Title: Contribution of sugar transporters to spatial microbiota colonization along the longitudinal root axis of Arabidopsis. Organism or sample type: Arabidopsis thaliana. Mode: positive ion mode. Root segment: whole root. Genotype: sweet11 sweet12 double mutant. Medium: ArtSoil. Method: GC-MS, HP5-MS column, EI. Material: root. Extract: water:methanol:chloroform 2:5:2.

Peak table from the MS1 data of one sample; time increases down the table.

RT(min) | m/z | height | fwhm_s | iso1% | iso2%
12.99 | 309.1 | 1.4e4 | 2 | 29 | 12
12.99 | 345.1 | 4.2e3 | 2 | 36 | 21
12.99 | 145.0 | 4.1e3 | 2 | - | -
12.99 | 293.0 | 1.6e3 | 3 | - | -
12.99 | 219.1 | 3.6e3 | 2 | - | -
13.00 | 319.1 | 1.9e3 | 3 | - | -
13.01 | 307.1 | 1.7e3 | 3 | - | -
13.02 | 113.1 | 5.7e3 | 2 | - | -
13.02 | 114.1 | 4.5e3 | 2 | - | -
13.02 | 267.0 | 1.8e3 | 2 | - | -
13.02 | 86.0 | 2.6e3 | 4 | - | -
13.03 | 144.0 | 1.7e3 | 2 | - | -
13.03 | 101.0 | 3.8e3 | 3 | - | -
13.03 | 161.0 | 3.6e3 | 2 | 18 | -
13.03 | 272.1 | 1.9e3 | 3 | - | -
13.03 | 169.0 | 1.6e3 | 2 | - | -
13.04 | 191.1 | 1.4e4 | 2 | 22 | 13
13.04 | 129.0 | 1.4e4 | 2 | - | -
13.04 | 189.0 | 1.2e4 | 2 | - | -
13.04 | 103.0 | 1.0e4 | 2 | - | -
13.04 | 133.0 | 8.7e3 | 2 | - | -
13.04 | 117.0 | 6.3e3 | 2 | - | -
13.04 | 243.1 | 5.9e3 | 2 | - | -
13.04 | 143.0 | 5.4e3 | 2 | - | -
13.04 | 142.0 | 3.0e3 | 2 | - | -
13.04 | 155.0 | 3.0e3 | 2 | - | -
13.04 | 190.0 | 2.9e3 | 2 | - | -
13.04 | 116.0 | 2.9e3 | 2 | - | -
13.04 | 171.0 | 2.6e3 | 2 | - | -
13.04 | 317.1 | 2.3e3 | 2 | 33 | -
13.04 | 245.1 | 2.2e3 | 2 | - | -
13.04 | 231.1 | 2.1e3 | 1 | - | -
13.04 | 332.2 | 1.9e3 | 1 | - | -
13.04 | 145.0 | 1.7e3 | 2 | - | -
13.04 | 273.1 | 1.7e3 | 2 | - | -
13.04 | 177.0 | 1.6e3 | 2 | - | -
13.04 | 81.0 | 2.4e3 | 2 | - | -
13.04 | 244.0 | 2.3e3 | 3 | - | -
13.04 | 183.0 | 1.7e3 | 1 | - | -
13.05 | 128.0 | 3.6e3 | 3 | - | -
13.05 | 260.1 | 1.3e4 | 2 | 30 | 11
13.05 | 242.1 | 6.8e3 | 2 | - | -
13.07 | 341.0 | 6.7e3 | 2 | - | -
13.07 | 371.1 | 2.0e3 | 2 | 34 | -
13.07 | 279.0 | 1.6e3 | 2 | 31 | -
13.08 | 281.0 | 1.2e4 | 2 | 32 | 22
13.08 | 369.1 | 8.2e3 | 2 | - | -
13.08 | 370.1 | 3.5e3 | 2 | - | -
13.08 | 355.0 | 3.2e3 | 2 | - | -
13.08 | 327.0 | 3.2e3 | 2 | 33 | -
13.08 | 342.0 | 2.6e3 | 1 | - | -
13.08 | 429.1 | 2.2e3 | 2 | - | -
13.08 | 343.0 | 2.1e3 | 2 | 32 | 25
13.08 | 266.9 | 2.1e3 | 2 | - | -
13.08 | 324.9 | 1.9e3 | 2 | - | -
13.08 | 415.0 | 1.5e3 | 2 | - | -
13.08 | 265.0 | 1.8e3 | 2 | - | -
13.08 | 399.0 | 1.5e3 | 1 | 38 | -
13.09 | 173.0 | 3.0e3 | 2 | - | -
13.09 | 157.0 | 2.4e3 | 5 | - | -
13.10 | 269.0 | 2.2e3 | 2 | - | -
13.13 | 197.1 | 4.0e3 | 3 | 19 | -
13.13 | 212.1 | 2.1e3 | 4 | - | -
13.18 | 416.1 | 2.3e3 | 1 | 30 | 21
13.19 | 430.2 | 1.6e3 | 1 | 46 | 26
13.23 | 299.0 | 2.5e3 | 2 | - | -
13.25 | 304.1 | 1.3e4 | 2 | - | -
13.25 | 202.1 | 8.3e3 | 2 | - | -
13.25 | 139.0 | 1.4e4 | 1 | - | -
13.25 | 100.0 | 1.2e4 | 2 | - | -
13.25 | 230.1 | 1.1e4 | 2 | - | -
13.25 | 72.1 | 1.1e4 | 2 | - | -
13.25 | 113.0 | 1.1e4 | 2 | - | -
13.25 | 419.2 | 1.0e4 | 1 | 39 | 23
13.25 | 291.1 | 8.6e3 | 2 | 32 | 22
13.25 | 132.0 | 7.9e3 | 2 | - | -
13.25 | 158.0 | 7.4e3 | 2 | - | -
13.25 | 115.0 | 7.4e3 | 2 | - | -
13.25 | 214.1 | 7.0e3 | 1 | - | -
13.25 | 244.1 | 6.9e3 | 2 | - | -
13.25 | 255.1 | 6.4e3 | 1 | - | -
13.25 | 112.1 | 5.9e3 | 1 | - | -
13.25 | 114.1 | 5.8e3 | 2 | - | -
13.25 | 212.1 | 5.1e3 | 1 | - | -
13.25 | 231.1 | 4.4e3 | 2 | - | -
13.25 | 143.0 | 4.3e3 | 2 | - | -
13.25 | 173.1 | 3.5e3 | 2 | - | -
13.25 | 246.1 | 3.4e3 | 2 | - | -
13.25 | 331.1 | 3.4e3 | 2 | - | -
13.25 | 177.0 | 3.3e3 | 2 | 21 | 26
13.25 | 257.1 | 3.2e3 | 2 | - | -
13.25 | 161.0 | 3.1e3 | 2 | - | -
13.25 | 160.0 | 2.8e3 | 3 | - | -
13.25 | 213.0 | 2.6e3 | 2 | - | -
13.25 | 395.1 | 2.6e3 | 2 | 34 | 22
13.25 | 153.0 | 2.3e3 | 2 | - | -
13.25 | 81.0 | 1.8e3 | 3 | - | -
13.25 | 247.1 | 1.7e3 | 2 | - | -
13.25 | 242.0 | 1.5e3 | 2 | - | -
13.26 | 211.1 | 1.4e4 | 2 | - | -
